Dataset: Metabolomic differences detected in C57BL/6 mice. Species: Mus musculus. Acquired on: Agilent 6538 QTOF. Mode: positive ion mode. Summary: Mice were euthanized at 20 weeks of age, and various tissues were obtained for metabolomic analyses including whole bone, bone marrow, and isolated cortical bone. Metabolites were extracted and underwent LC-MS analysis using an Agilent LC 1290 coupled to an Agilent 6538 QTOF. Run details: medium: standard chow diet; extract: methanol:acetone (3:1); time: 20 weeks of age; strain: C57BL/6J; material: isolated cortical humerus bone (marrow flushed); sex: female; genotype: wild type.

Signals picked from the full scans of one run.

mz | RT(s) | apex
234.934 | 172 | 9.3e3
174.998 | 172 | 7.6e3
344.997 | 172 | 3.2e3
603.318 | 172 | 3.1e3
472.111 | 172 | 3.1e3
200.231 | 172 | 3.0e3
570.845 | 172 | 2.2e3
413.997 | 172 | 2.1e3
304.298 | 172 | 2.0e3
141.908 | 172 | 1.9e3
630.605 | 172 | 1.7e3
592.848 | 172 | 1.6e3
498.977 | 172 | 1.5e3
540.094 | 172 | 1.4e3
973.618 | 173 | 5.8e3
403.101 | 173 | 3.0e3
487.269 | 173 | 2.5e3
427.105 | 173 | 2.5e3
595.332 | 173 | 2.0e3
494.249 | 173 | 1.8e3
968.660 | 173 | 1.8e3
165.135 | 173 | 1.5e3
458.094 | 173 | 1.5e3
687.582 | 173 | 1.4e3
503.813 | 175 | 9.5e3
989.592 | 175 | 9.0e3
368.417 | 175 | 8.7e3
627.308 | 175 | 4.6e3
505.219 | 175 | 3.6e3
398.027 | 175 | 3.1e3
550.824 | 175 | 2.1e3
464.990 | 175 | 2.1e3
459.211 | 176 | 3.7e3
399.124 | 176 | 3.0e3
515.779 | 176 | 2.3e3
650.630 | 176 | 1.9e3
192.941 | 176 | 1.4e3
240.171 | 176 | 1.3e3
630.614 | 178 | 1.4e3
551.828 | 179 | 4.2e3
157.140 | 179 | 2.9e3
377.139 | 179 | 2.6e3
1018.648 | 179 | 1.8e3
248.060 | 179 | 1.6e3
228.265 | 179 | 1.5e3
282.043 | 180 | 9.0e3
525.827 | 180 | 7.5e3
369.425 | 180 | 3.0e3
604.497 | 180 | 2.8e3
493.198 | 180 | 2.1e3
310.303 | 180 | 1.7e3
395.160 | 180 | 1.6e3
555.855 | 180 | 1.3e3
567.294 | 182 | 8.3e3
686.580 | 182 | 5.2e3
584.369 | 182 | 4.7e3
592.357 | 182 | 3.4e3
560.497 | 182 | 3.3e3
684.558 | 182 | 2.9e3
688.595 | 182 | 2.8e3
133.956 | 182 | 2.8e3
112.895 | 182 | 2.6e3
275.072 | 182 | 2.1e3
213.139 | 182 | 2.0e3
509.778 | 182 | 2.0e3
397.001 | 182 | 1.8e3
1095.626 | 182 | 1.5e3
633.823 | 182 | 1.3e3
221.035 | 183 | 1.0e4
320.090 | 183 | 7.3e3
686.570 | 183 | 5.5e3
516.261 | 183 | 5.5e3
260.050 | 183 | 5.3e3
385.171 | 183 | 5.0e3
576.468 | 183 | 4.5e3
570.346 | 183 | 3.6e3
994.566 | 183 | 3.4e3
401.148 | 183 | 3.4e3
379.188 | 183 | 2.8e3
389.127 | 183 | 2.6e3
167.134 | 183 | 2.1e3
671.608 | 183 | 2.0e3
660.559 | 183 | 1.7e3
729.410 | 183 | 1.6e3
912.628 | 183 | 1.5e3
597.336 | 183 | 1.5e3
541.833 | 184 | 8.6e3
549.828 | 184 | 7.7e3
561.288 | 184 | 7.6e3
508.782 | 184 | 7.3e3
373.118 | 184 | 6.7e3
573.332 | 184 | 6.2e3
518.342 | 184 | 6.2e3
643.288 | 184 | 5.5e3
589.305 | 184 | 5.2e3
459.270 | 184 | 5.0e3
537.793 | 184 | 3.8e3
505.336 | 184 | 3.6e3
1081.614 | 184 | 3.2e3
523.103 | 184 | 3.1e3
578.841 | 184 | 2.8e3
1065.638 | 184 | 2.1e3
327.996 | 184 | 1.8e3
505.797 | 184 | 1.7e3
669.590 | 184 | 1.5e3
147.087 | 186 | 6.7e3
439.141 | 186 | 6.7e3
627.317 | 186 | 5.4e3
478.313 | 186 | 3.6e3
564.349 | 186 | 3.5e3
507.128 | 186 | 3.1e3
625.333 | 186 | 2.8e3
425.131 | 186 | 2.7e3
571.834 | 186 | 2.7e3
117.105 | 186 | 2.2e3
144.062 | 186 | 2.0e3
441.104 | 186 | 2.0e3
633.315 | 186 | 1.8e3
1022.617 | 186 | 1.5e3
352.988 | 186 | 1.5e3
306.158 | 186 | 1.3e3
343.126 | 187 | 6.1e3
1033.614 | 187 | 5.9e3
359.098 | 187 | 3.8e3
312.021 | 187 | 3.7e3
565.217 | 187 | 3.6e3
521.823 | 187 | 3.1e3
268.958 | 187 | 2.3e3
525.205 | 187 | 2.1e3
146.014 | 187 | 2.0e3
273.160 | 187 | 1.4e3
380.008 | 188 | 3.3e3
503.235 | 188 | 3.3e3
169.032 | 188 | 3.2e3
1017.643 | 188 | 3.2e3
346.012 | 188 | 2.2e3
240.230 | 188 | 2.1e3
577.470 | 188 | 1.9e3
460.277 | 188 | 1.7e3
549.241 | 190 | 9.3e3
252.987 | 190 | 4.5e3
300.283 | 190 | 2.7e3
625.828 | 190 | 2.4e3
429.365 | 190 | 2.3e3
531.857 | 190 | 2.3e3
389.243 | 190 | 1.8e3
354.931 | 190 | 1.8e3
321.123 | 190 | 1.8e3
462.346 | 190 | 1.5e3
302.300 | 190 | 1.3e3
135.001 | 191 | 5.2e3
250.950 | 191 | 5.1e3
548.337 | 191 | 4.8e3
257.108 | 191 | 4.0e3
563.853 | 191 | 3.5e3
279.090 | 191 | 2.7e3
302.965 | 191 | 2.5e3
268.262 | 191 | 2.4e3
150.972 | 191 | 2.2e3
338.964 | 191 | 2.1e3
266.925 | 191 | 1.6e3
515.985 | 191 | 1.5e3
314.052 | 191 | 1.5e3
539.852 | 193 | 7.7e3
295.033 | 193 | 7.0e3
212.997 | 193 | 6.6e3
431.010 | 193 | 2.5e3
498.992 | 193 | 2.3e3
324.241 | 193 | 2.2e3
598.893 | 193 | 1.6e3
262.196 | 194 | 9.2e3
234.976 | 194 | 7.9e3
573.340 | 194 | 7.3e3
543.332 | 194 | 6.8e3
606.380 | 194 | 3.7e3
378.992 | 194 | 2.9e3
318.940 | 194 | 1.9e3
1061.670 | 194 | 1.7e3
589.314 | 195 | 8.1e3
221.040 | 195 | 6.8e3
128.104 | 195 | 5.2e3
131.959 | 195 | 5.0e3
539.278 | 195 | 4.0e3
537.221 | 195 | 3.1e3
149.115 | 195 | 2.4e3
464.997 | 195 | 1.9e3
188.141 | 195 | 1.7e3
453.846 | 195 | 1.6e3
404.912 | 195 | 1.6e3
581.824 | 197 | 9.3e3
592.366 | 197 | 3.1e3
395.886 | 197 | 2.0e3
588.529 | 197 | 1.7e3
243.285 | 197 | 1.5e3
1125.641 | 197 | 1.5e3
566.541 | 197 | 1.3e3
164.139 | 198 | 5.1e3
104.958 | 198 | 4.8e3
178.080 | 198 | 3.8e3
575.816 | 198 | 3.0e3
600.852 | 198 | 2.8e3
576.326 | 198 | 2.4e3
600.349 | 198 | 2.4e3
270.975 | 198 | 2.1e3
423.211 | 198 | 2.0e3
522.594 | 198 | 1.7e3
608.969 | 198 | 1.3e3
363.016 | 199 | 6.6e3
584.310 | 199 | 3.1e3
671.337 | 199 | 3.1e3
157.136 | 199 | 3.0e3
647.343 | 199 | 2.9e3
1062.675 | 199 | 1.3e3
1077.643 | 201 | 3.8e3
311.008 | 201 | 2.8e3
161.101 | 201 | 2.1e3
336.925 | 201 | 1.8e3
585.858 | 201 | 1.8e3
547.840 | 202 | 7.3e3
687.309 | 202 | 3.7e3
268.257 | 202 | 2.1e3
178.154 | 202 | 2.1e3
503.297 | 202 | 1.7e3
683.803 | 202 | 1.7e3
531.857 | 202 | 1.5e3
609.244 | 203 | 7.6e3
233.024 | 203 | 4.0e3
275.886 | 203 | 1.8e3
819.776 | 203 | 1.7e3
216.918 | 205 | 6.2e3
221.035 | 205 | 5.7e3
168.097 | 205 | 2.2e3
554.306 | 205 | 1.8e3
819.786 | 205 | 1.6e3
547.263 | 205 | 1.6e3
657.809 | 205 | 1.4e3
176.141 | 206 | 5.4e3
636.374 | 206 | 3.9e3
640.812 | 206 | 3.0e3
620.402 | 206 | 2.5e3
599.846 | 206 | 2.5e3
463.873 | 206 | 2.4e3
1082.619 | 206 | 2.1e3
735.821 | 206 | 1.9e3
322.046 | 206 | 1.8e3
751.793 | 206 | 1.7e3
971.735 | 206 | 1.6e3
641.358 | 206 | 1.3e3
1013.720 | 206 | 1.3e3
603.335 | 208 | 8.7e3
611.323 | 208 | 6.7e3
628.389 | 208 | 4.7e3
446.886 | 208 | 4.3e3
561.865 | 208 | 4.0e3
344.029 | 208 | 3.4e3
436.856 | 208 | 3.3e3
606.826 | 208 | 2.8e3
260.892 | 208 | 2.3e3
666.822 | 208 | 2.1e3
286.947 | 208 | 2.0e3
980.752 | 208 | 1.6e3
196.128 | 208 | 1.6e3
566.979 | 208 | 1.6e3
954.740 | 208 | 1.5e3
384.837 | 208 | 1.3e3
596.835 | 209 | 7.6e3
217.097 | 209 | 6.2e3
328.059 | 209 | 5.6e3
595.349 | 209 | 5.0e3
306.078 | 209 | 4.9e3
142.119 | 209 | 4.1e3
200.950 | 209 | 4.1e3
462.855 | 209 | 4.0e3
352.897 | 209 | 3.7e3
144.977 | 209 | 3.5e3
563.845 | 209 | 3.0e3
650.399 | 209 | 2.7e3
583.805 | 209 | 2.4e3
658.389 | 209 | 2.3e3
734.802 | 209 | 2.2e3
786.816 | 209 | 2.1e3
854.802 | 209 | 2.0e3
522.586 | 209 | 1.9e3
902.733 | 209 | 1.9e3
163.130 | 209 | 1.9e3
886.762 | 209 | 1.8e3
634.865 | 209 | 1.6e3
938.769 | 209 | 1.6e3
642.415 | 209 | 1.5e3
767.764 | 209 | 1.4e3
699.783 | 209 | 1.4e3
919.713 | 209 | 1.4e3
596.826 | 210 | 7.8e3
378.897 | 210 | 5.6e3
394.869 | 210 | 5.0e3
614.371 | 210 | 3.2e3
420.882 | 210 | 3.0e3
622.362 | 210 | 2.6e3
530.839 | 210 | 2.3e3
750.783 | 210 | 2.3e3
268.262 | 210 | 2.3e3
547.832 | 210 | 2.2e3
478.830 | 210 | 2.0e3
903.747 | 210 | 1.9e3
870.777 | 210 | 1.8e3
682.794 | 210 | 1.7e3
912.763 | 210 | 1.6e3
307.077 | 210 | 1.6e3
400.334 | 210 | 1.5e3
258.896 | 212 | 9.8e3
158.959 | 212 | 8.8e3
588.343 | 212 | 7.0e3
598.833 | 212 | 4.4e3
190.908 | 212 | 4.0e3
556.856 | 212 | 3.6e3
569.848 | 212 | 3.2e3
430.908 | 212 | 3.2e3
614.810 | 212 | 2.9e3
488.867 | 212 | 2.6e3
157.140 | 212 | 2.5e3
483.216 | 212 | 2.5e3
692.827 | 212 | 2.4e3
641.833 | 212 | 2.3e3
608.866 | 212 | 2.2e3
585.866 | 212 | 2.1e3
589.339 | 212 | 2.0e3
1006.758 | 212 | 1.9e3
447.894 | 212 | 1.8e3
505.860 | 212 | 1.7e3
467.242 | 212 | 1.6e3
760.812 | 212 | 1.6e3
326.883 | 212 | 1.5e3
928.740 | 212 | 1.5e3
669.357 | 212 | 1.4e3
144.079 | 212 | 1.3e3
106.948 | 213 | 8.3e3
174.934 | 213 | 4.9e3
625.350 | 213 | 4.6e3
640.821 | 213 | 4.5e3
606.320 | 213 | 4.3e3
633.333 | 213 | 4.2e3
731.337 | 213 | 3.0e3
504.843 | 213 | 2.9e3
124.920 | 213 | 2.7e3
244.921 | 213 | 2.6e3
724.778 | 213 | 2.5e3
472.898 | 213 | 2.4e3
844.773 | 213 | 2.0e3
793.777 | 213 | 1.6e3
657.800 | 213 | 1.6e3
955.755 | 213 | 1.6e3
127.122 | 213 | 1.6e3
809.750 | 213 | 1.5e3
244.186 | 213 | 1.4e3
876.726 | 213 | 1.4e3
240.171 | 213 | 1.4e3
637.295 | 214 | 1.0e4
453.164 | 214 | 9.6e3
573.832 | 214 | 8.0e3
592.383 | 214 | 7.9e3
151.126 | 214 | 5.6e3
653.267 | 214 | 5.1e3
747.480 | 214 | 4.1e3
626.342 | 214 | 3.4e3
598.331 | 214 | 3.3e3
163.125 | 214 | 2.8e3
617.858 | 214 | 2.6e3
630.789 | 214 | 1.9e3
268.257 | 214 | 1.7e3
715.361 | 214 | 1.6e3
1106.694 | 214 | 1.6e3
107.070 | 216 | 7.3e3
218.915 | 216 | 5.7e3
234.891 | 216 | 5.6e3
135.102 | 216 | 4.4e3
775.511 | 216 | 3.3e3
369.379 | 216 | 3.1e3
1121.670 | 216 | 3.0e3
117.105 | 216 | 2.6e3
110.093 | 216 | 2.5e3
773.498 | 216 | 2.4e3
132.099 | 216 | 2.4e3
771.478 | 216 | 2.2e3
725.499 | 216 | 2.2e3
797.495 | 216 | 2.1e3
442.222 | 216 | 1.8e3
751.517 | 216 | 1.7e3
749.497 | 216 | 1.4e3
206.890 | 217 | 5.3e3
158.149 | 217 | 4.4e3
224.862 | 217 | 4.3e3
670.599 | 217 | 3.0e3
629.261 | 217 | 2.0e3
466.724 | 217 | 1.8e3
771.488 | 217 | 1.7e3
196.860 | 217 | 1.6e3
365.100 | 218 | 5.8e3
627.265 | 218 | 5.3e3
222.864 | 218 | 4.4e3
146.115 | 218 | 3.3e3
